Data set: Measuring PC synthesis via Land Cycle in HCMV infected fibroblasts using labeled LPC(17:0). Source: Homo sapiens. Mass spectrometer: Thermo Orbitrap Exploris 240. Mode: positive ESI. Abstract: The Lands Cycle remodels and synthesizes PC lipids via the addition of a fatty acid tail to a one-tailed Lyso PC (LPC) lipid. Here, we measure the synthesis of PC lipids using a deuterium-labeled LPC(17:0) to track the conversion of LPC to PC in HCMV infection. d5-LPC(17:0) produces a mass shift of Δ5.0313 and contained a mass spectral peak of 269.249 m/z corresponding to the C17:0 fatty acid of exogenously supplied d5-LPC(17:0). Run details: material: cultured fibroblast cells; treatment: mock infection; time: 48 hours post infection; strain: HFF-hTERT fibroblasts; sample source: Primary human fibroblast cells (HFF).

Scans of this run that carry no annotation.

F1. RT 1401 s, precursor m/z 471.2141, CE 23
main peaks, above 25% of base peak | 202.0896 471.2144
other peaks, below 25% | 241.2984 299.2123

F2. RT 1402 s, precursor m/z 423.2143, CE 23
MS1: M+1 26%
main peaks, above 25% of base peak | 423.2140
other peaks, below 25% | 62.9379 202.0896 206.2242 226.2572 228.9674

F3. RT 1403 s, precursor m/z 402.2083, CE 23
main peaks, above 25% of base peak | 51.2403 54.7279 67.4517 76.1909 101.5410 115.2477 130.5612 137.3406 140.0349 195.6623 197.2726 267.1237 305.6608

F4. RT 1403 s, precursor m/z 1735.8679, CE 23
main peaks, above 25% of base peak | 202.0894 228.9575 228.9728 247.9482 267.2947 318.1765 321.8145 322.5067 397.7087 704.5668 704.6487 737.3098 916.0707

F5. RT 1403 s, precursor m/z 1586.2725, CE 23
main peaks, above 25% of base peak | 191.7301 211.3256 231.7985 334.1988 540.7590 624.3660

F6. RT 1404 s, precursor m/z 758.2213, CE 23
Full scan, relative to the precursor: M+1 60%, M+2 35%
main peaks, above 25% of base peak | 281.0503 299.0617 355.0691 359.0286 415.0366 429.0885 503.1067
other peaks, below 25% | 80.9480 104.1426 121.8642 149.0450 167.0558 202.0895 221.0847 225.0437 228.9636 239.0953 295.1033 299.0821 341.0178 435.3456 437.7979 547.8168 549.5228 608.6682 758.2213

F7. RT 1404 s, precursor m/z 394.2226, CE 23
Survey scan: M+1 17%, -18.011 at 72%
main peaks, above 25% of base peak | 90.9814 96.9510 103.8728 137.8919 163.0786 163.7959 200.1688 217.8538 228.0416 235.8878 352.3475

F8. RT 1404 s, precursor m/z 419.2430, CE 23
main peaks, above 25% of base peak | 64.9850 75.0828 143.9014 287.2402 409.9457

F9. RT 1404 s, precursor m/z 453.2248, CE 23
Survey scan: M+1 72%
main peaks, above 25% of base peak | 219.0077 349.8885 365.8399 453.2255
other peaks, below 25% | 149.8823 377.9764

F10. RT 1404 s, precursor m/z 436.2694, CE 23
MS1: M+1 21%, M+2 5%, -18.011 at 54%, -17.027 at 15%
main peaks, above 25% of base peak | 95.0440 127.0199 299.0367 307.7073 328.6557

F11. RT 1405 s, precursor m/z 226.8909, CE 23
main peaks, above 25% of base peak | 134.1181 205.0874

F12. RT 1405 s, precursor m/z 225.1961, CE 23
main peaks, above 25% of base peak | 225.1964
other peaks, below 25% | 93.8797

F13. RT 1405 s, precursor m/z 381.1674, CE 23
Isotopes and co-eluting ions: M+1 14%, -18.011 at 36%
main peaks, above 25% of base peak | 381.1668
other peaks, below 25% | 86.0762 149.1121 154.1761 302.1020 355.4388

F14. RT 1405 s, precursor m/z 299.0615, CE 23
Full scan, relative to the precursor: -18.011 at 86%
main peaks, above 25% of base peak | 50.8979 131.1759 225.1280 228.9710 258.1730 274.2256 299.0621

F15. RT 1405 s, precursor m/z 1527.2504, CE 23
main peaks, above 25% of base peak | 155.4645 175.0833 178.6402 228.9607 305.0740 399.1907 509.2666 615.4059 915.8812

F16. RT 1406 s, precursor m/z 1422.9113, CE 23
main peaks, above 25% of base peak | 238.5332 301.3526 523.9158 610.6300

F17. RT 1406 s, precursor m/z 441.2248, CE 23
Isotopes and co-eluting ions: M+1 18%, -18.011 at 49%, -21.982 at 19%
main peaks, above 25% of base peak | 441.2242
other peaks, below 25% | 103.0934 114.0480 202.0895 215.7559 228.9619 228.9751 247.0926

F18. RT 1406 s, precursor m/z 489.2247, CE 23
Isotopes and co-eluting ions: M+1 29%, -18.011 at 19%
main peaks, above 25% of base peak | 489.2249
other peaks, below 25% | 159.0683 186.9321 228.9617 265.0908 298.0431 333.1878 404.7426

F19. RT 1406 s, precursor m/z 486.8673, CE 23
main peaks, above 25% of base peak | 51.9500 74.0070 121.0359 126.8531 205.1122 238.0934 306.9949 339.8100 425.9459

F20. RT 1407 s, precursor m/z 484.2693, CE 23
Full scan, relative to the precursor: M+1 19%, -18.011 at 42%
main peaks, above 25% of base peak | 87.0253 88.9781 175.8187 213.1453 321.7218 344.1500 369.1862 467.0135

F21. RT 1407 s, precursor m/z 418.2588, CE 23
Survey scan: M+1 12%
main peaks, above 25% of base peak | 86.8669 130.8374 306.9694 404.4911

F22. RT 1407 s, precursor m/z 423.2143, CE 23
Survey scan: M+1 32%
main peaks, above 25% of base peak | 61.5094 67.8228 80.4063 123.6848 247.3331 279.4404 367.4575 379.3490 385.0396 403.0122

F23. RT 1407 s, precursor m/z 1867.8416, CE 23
main peaks, above 25% of base peak | 158.2081 165.5967 168.2871 188.3161 195.2735 202.0894 328.3877 637.5393 1243.2737

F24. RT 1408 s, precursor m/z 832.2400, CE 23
main peaks, above 25% of base peak | 299.0620 355.0701
other peaks, below 25% | 158.9550 174.1564 190.0329 198.1153 221.0851 228.9631 239.0951 249.1096 281.0513 290.2057 359.0284 400.7121 429.0881 503.1113 508.4128 607.6417 690.2306 746.4935 759.1630

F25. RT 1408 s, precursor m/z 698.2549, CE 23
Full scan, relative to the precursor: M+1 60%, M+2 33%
main peaks, above 25% of base peak | 88.9782 177.8954 221.0849 311.9733 462.9554 495.2798 646.6930

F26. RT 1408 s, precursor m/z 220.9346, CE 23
main peaks, above 25% of base peak | 90.9766
other peaks, below 25% | 148.0857 197.1217

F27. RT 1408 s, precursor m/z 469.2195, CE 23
main peaks, above 25% of base peak | 50.0501 54.9522 173.9301 241.7501 268.7088 324.3692 425.1383 469.2196

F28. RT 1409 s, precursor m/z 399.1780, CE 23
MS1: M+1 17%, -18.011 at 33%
main peaks, above 25% of base peak | 399.1777
other peaks, below 25% | 72.0119 107.0605 130.8915 228.9640 243.2533 286.2176 298.2701

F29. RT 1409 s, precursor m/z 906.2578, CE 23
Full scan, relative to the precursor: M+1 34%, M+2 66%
main peaks, above 25% of base peak | 200.1413 345.0054 355.0710 359.0303 429.0892 553.3177 760.2546 821.3132 839.8602

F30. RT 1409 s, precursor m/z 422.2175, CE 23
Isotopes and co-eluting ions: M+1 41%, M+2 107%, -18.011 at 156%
main peaks, above 25% of base peak | 59.0373 180.9554 189.1784 319.3307 366.0746 376.0262 385.4081 404.4946

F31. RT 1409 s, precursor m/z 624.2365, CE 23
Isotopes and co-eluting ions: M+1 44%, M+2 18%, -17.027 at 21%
main peaks, above 25% of base peak | 149.0058 151.1095 172.1882 172.9539 177.1413 198.8191 201.0695 205.8793 207.7784 211.1304 591.8247

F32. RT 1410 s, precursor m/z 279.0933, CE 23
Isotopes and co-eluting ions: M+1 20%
main peaks, above 25% of base peak | 279.0933
other peaks, below 25% | 99.1312 147.8759 212.8890

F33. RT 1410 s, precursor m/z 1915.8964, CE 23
main peaks, above 25% of base peak | 172.4141 225.3823 229.6688 236.2080 444.5684 461.3185 775.6113

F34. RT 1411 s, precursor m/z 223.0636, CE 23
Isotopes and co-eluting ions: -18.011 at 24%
main peaks, above 25% of base peak | 71.8915 74.0190 223.0634

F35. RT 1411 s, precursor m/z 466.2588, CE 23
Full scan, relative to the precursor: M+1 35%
main peaks, above 25% of base peak | 51.8253 54.2460 57.6091 63.3794 63.8954 64.8150 102.2565 102.6889 161.9654 182.7351 196.5807 244.4079

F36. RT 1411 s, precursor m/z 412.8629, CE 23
main peaks, above 25% of base peak | 100.1139 110.0670 226.9746 394.2714

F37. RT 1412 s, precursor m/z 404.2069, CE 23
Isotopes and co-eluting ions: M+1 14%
main peaks, above 25% of base peak | 53.0707 156.0807 177.9465 225.7625 336.3488 353.8713

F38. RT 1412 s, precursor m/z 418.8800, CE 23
main peaks, above 25% of base peak | 59.9238 67.0647 79.0383 183.9781 228.9648 270.1259 369.1967

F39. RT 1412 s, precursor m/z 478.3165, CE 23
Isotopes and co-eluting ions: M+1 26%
main peaks, above 25% of base peak | 53.0034 151.1796 306.3769 378.1893

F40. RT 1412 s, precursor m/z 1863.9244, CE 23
main peaks, above 25% of base peak | 172.7711 202.0894 262.2382 337.1389 420.9872 432.1053 461.7549 743.2929 760.0334 908.7613
